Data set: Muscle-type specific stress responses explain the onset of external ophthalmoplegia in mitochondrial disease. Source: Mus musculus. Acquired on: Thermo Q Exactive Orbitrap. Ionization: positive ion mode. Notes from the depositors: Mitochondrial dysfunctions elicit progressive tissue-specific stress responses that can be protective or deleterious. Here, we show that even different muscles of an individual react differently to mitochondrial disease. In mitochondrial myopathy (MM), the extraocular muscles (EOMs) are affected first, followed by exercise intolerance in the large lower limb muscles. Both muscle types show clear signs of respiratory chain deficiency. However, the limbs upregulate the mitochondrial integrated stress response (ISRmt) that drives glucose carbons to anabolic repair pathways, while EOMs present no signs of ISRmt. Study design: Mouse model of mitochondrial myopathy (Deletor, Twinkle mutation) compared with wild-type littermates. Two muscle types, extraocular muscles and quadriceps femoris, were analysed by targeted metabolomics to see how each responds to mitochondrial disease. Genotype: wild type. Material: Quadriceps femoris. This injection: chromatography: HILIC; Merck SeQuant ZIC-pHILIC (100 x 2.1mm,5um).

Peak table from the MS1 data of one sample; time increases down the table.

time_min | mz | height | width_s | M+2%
2.06 | 213.185 | 6.1e5 | 14 | -
2.06 | 360.238 | 5.8e5 | 19 | -
2.06 | 301.180 | 5.7e5 | 19 | -
2.06 | 332.207 | 5.4e5 | 15 | -
2.06 | 291.157 | 5.1e5 | 19 | -
2.06 | 306.191 | 5.1e5 | 19 | -
2.06 | 267.159 | 4.9e5 | 21 | -
2.06 | 384.296 | 4.6e5 | 14 | -
2.06 | 288.181 | 4.6e5 | 14 | -
2.06 | 271.154 | 4.5e5 | 12 | -
2.06 | 278.160 | 4.4e5 | 12 | -
2.06 | 320.222 | 4.1e5 | 19 | -
2.06 | 257.138 | 4.0e5 | 13 | -
2.06 | 294.243 | 3.8e5 | 17 | -
2.06 | 121.028 | 3.8e5 | 13 | -
2.06 | 229.122 | 3.6e5 | 23 | -
2.06 | 322.201 | 3.5e5 | 13 | -
2.06 | 247.169 | 3.4e5 | 10 | -
2.06 | 310.222 | 3.4e5 | 8 | -
2.06 | 261.170 | 3.1e5 | 9 | -
2.06 | 305.174 | 3.1e5 | 10 | -
2.06 | 362.217 | 2.7e5 | 6 | -
2.08 | 225.149 | 1.5e6 | 15 | -
2.08 | 199.097 | 1.5e6 | 21 | -
2.08 | 227.164 | 1.3e6 | 19 | -
2.08 | 233.138 | 1.2e6 | 12 | -
2.08 | 273.110 | 1.2e6 | 9 | -
2.08 | 195.138 | 1.0e6 | 14 | -
2.08 | 171.138 | 6.7e5 | 13 | -
2.08 | 258.170 | 6.5e5 | 13 | -
2.08 | 253.143 | 6.4e5 | 17 | -
2.08 | 233.153 | 6.2e5 | 19 | -
2.08 | 123.081 | 5.7e5 | 10 | -
2.08 | 171.065 | 5.6e5 | 9 | -
2.08 | 334.186 | 5.6e5 | 17 | -
2.08 | 190.050 | 5.5e5 | 12 | -
2.08 | 467.299 | 5.5e5 | 20 | -
2.08 | 231.159 | 5.3e5 | 13 | -
2.08 | 255.120 | 5.2e5 | 10 | -
2.08 | 264.196 | 4.5e5 | 17 | -
2.08 | 203.091 | 4.4e5 | 12 | -
2.08 | 250.165 | 4.1e5 | 9 | -
2.08 | 284.186 | 4.0e5 | 8 | -
2.08 | 204.159 | 3.9e5 | 24 | -
2.08 | 323.185 | 3.9e5 | 13 | -
2.08 | 269.136 | 3.9e5 | 22 | -
2.08 | 261.148 | 3.6e5 | 10 | -
2.08 | 431.144 | 3.6e5 | 10 | -
2.08 | 285.170 | 3.6e5 | 7 | -
2.08 | 263.149 | 3.4e5 | 9 | -
2.08 | 335.183 | 3.2e5 | 13 | -
2.08 | 246.134 | 3.2e5 | 8 | -
2.08 | 209.190 | 3.1e5 | 12 | -
2.08 | 548.275 | 3.1e5 | 10 | -
2.10 | 191.164 | 1.5e6 | 10 | -
2.10 | 264.181 | 6.3e5 | 13 | -
2.10 | 113.060 | 5.2e5 | 21 | -
2.10 | 220.154 | 4.4e5 | 6 | -
2.10 | 276.217 | 3.8e5 | 23 | -
2.10 | 179.143 | 2.8e5 | 15 | -
2.12 | 195.102 | 2.4e6 | 15 | -
2.12 | 82.053 | 2.2e6 | 63 | -
2.12 | 203.128 | 1.3e6 | 14 | -
2.12 | 205.122 | 1.3e6 | 15 | -
2.12 | 181.122 | 1.2e6 | 15 | -
2.12 | 309.227 | 1.2e6 | 14 | -
2.12 | 323.147 | 1.1e6 | 12 | -
2.12 | 306.206 | 8.7e5 | 19 | -
2.12 | 105.070 | 8.2e5 | 20 | -
2.12 | 183.078 | 7.6e5 | 9 | -
2.12 | 309.169 | 6.7e5 | 19 | -
2.12 | 232.118 | 6.7e5 | 9 | -
2.12 | 118.065 | 6.4e5 | 21 | -
2.12 | 149.096 | 6.1e5 | 21 | -
2.12 | 292.175 | 5.4e5 | 21 | -
2.12 | 251.164 | 5.1e5 | 15 | -
2.12 | 224.186 | 5.1e5 | 8 | -
2.12 | 139.112 | 5.0e5 | 17 | -
2.12 | 278.175 | 4.4e5 | 8 | -
2.12 | 257.115 | 4.3e5 | 12 | -
2.12 | 296.186 | 4.0e5 | 10 | -
2.12 | 157.122 | 4.0e5 | 20 | -
2.12 | 211.096 | 3.9e5 | 14 | -
2.12 | 393.251 | 3.8e5 | 13 | -
2.12 | 147.081 | 3.8e5 | 15 | -
2.12 | 622.364 | 3.6e5 | 8 | -
2.12 | 127.075 | 3.6e5 | 7 | -
2.12 | 163.075 | 3.5e5 | 17 | -
2.12 | 355.173 | 3.1e5 | 10 | -
2.12 | 283.153 | 3.0e5 | 8 | -
2.14 | 177.127 | 2.4e6 | 15 | -
2.14 | 187.097 | 2.2e6 | 10 | -
2.14 | 250.178 | 2.1e6 | 16 | -
2.14 | 185.118 | 1.9e6 | 13 | -
2.14 | 199.133 | 1.8e6 | 12 | -
2.14 | 217.107 | 1.8e6 | 19 | -
2.14 | 183.102 | 1.7e6 | 17 | -
2.14 | 175.112 | 1.7e6 | 17 | -
2.14 | 230.211 | 1.7e6 | 15 | -
2.14 | 252.159 | 1.5e6 | 15 | -
